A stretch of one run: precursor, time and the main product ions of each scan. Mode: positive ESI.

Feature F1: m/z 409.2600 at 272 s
81.070	2
93.070	1
95.086	2
105.070	1
114.066	56
115.070	1
130.050	2
148.004	5
148.060	2
171.138	2
269.136	3
351.178	2
392.291	3
409.256	100

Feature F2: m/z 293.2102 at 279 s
81.070	59
93.070	50
95.050	42
95.086	56
99.081	62
107.086	50
109.101	39
121.101	42
133.101	42
151.112	100
163.111	53
275.200	49
277.216	89
293.209	70

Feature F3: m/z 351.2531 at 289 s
81.070	47
93.070	52
95.086	43
105.070	40
107.086	43
119.086	45
121.101	47
133.101	55
135.117	44
147.117	60
149.132	30
159.117	30
161.132	41
259.205	100

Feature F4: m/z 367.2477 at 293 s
81.070	22
93.070	15
95.086	20
97.102	15
99.081	20
107.086	18
109.101	16
125.096	17
151.112	17
247.205	13
275.200	40
293.211	100
294.214	24
367.253	60

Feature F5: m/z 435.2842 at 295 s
81.070	5
83.086	2
93.070	2
95.086	3
98.985	100
109.101	2
116.995	2
121.040	23
121.101	2
139.050	3
141.127	3
417.274	13
418.278	5
435.284	17

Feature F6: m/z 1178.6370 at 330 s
79.055	67
81.070	83
91.055	100
93.070	82
95.086	85
105.070	69
107.086	63
119.086	75
121.101	68
131.086	85
133.103	63
145.101	79
441.351	83
501.372	57

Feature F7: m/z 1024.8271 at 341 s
81.070	2
83.086	2
85.102	2
87.044	1
89.060	6
95.086	3
97.102	2
133.086	3
283.263	100
284.266	22
285.269	2
311.294	89
312.297	19
1024.825	3

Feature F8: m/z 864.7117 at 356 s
89.060	1
95.086	1
255.231	16
256.235	3
283.263	100
284.266	20
285.269	1
311.294	17
312.297	3
864.713	3

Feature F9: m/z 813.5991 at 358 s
81.071	1
83.086	2
87.045	3
89.060	19
95.086	2
97.102	1
117.091	1
133.086	12
177.112	3
311.294	100
312.297	27
313.301	2
337.309	4
338.314	2

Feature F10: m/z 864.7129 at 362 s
81.070	1
89.060	1
95.086	2
133.086	1
255.231	24
256.235	4
283.263	100
284.266	20
285.269	1
311.294	25
312.297	5
864.714	3

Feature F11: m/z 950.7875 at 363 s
81.070	2
83.086	2
85.102	2
89.060	3
95.086	3
283.263	13
284.266	2
297.278	95
298.282	20
311.294	100
312.297	21
325.310	8
326.311	2
950.786	5

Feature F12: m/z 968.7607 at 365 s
81.070	2
85.102	1
89.060	3
95.086	3
133.086	2
227.200	9
255.231	100
256.235	17
283.263	95
284.266	19
311.294	12
312.297	7
313.300	3
968.761	4

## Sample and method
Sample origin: Homo sapiens
Mass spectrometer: Q Exactive
Preparation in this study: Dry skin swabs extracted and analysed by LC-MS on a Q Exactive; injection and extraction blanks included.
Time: 14 days since placement
Clinical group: post rupture
Material: skin swab, left hip (dry swab)
Title: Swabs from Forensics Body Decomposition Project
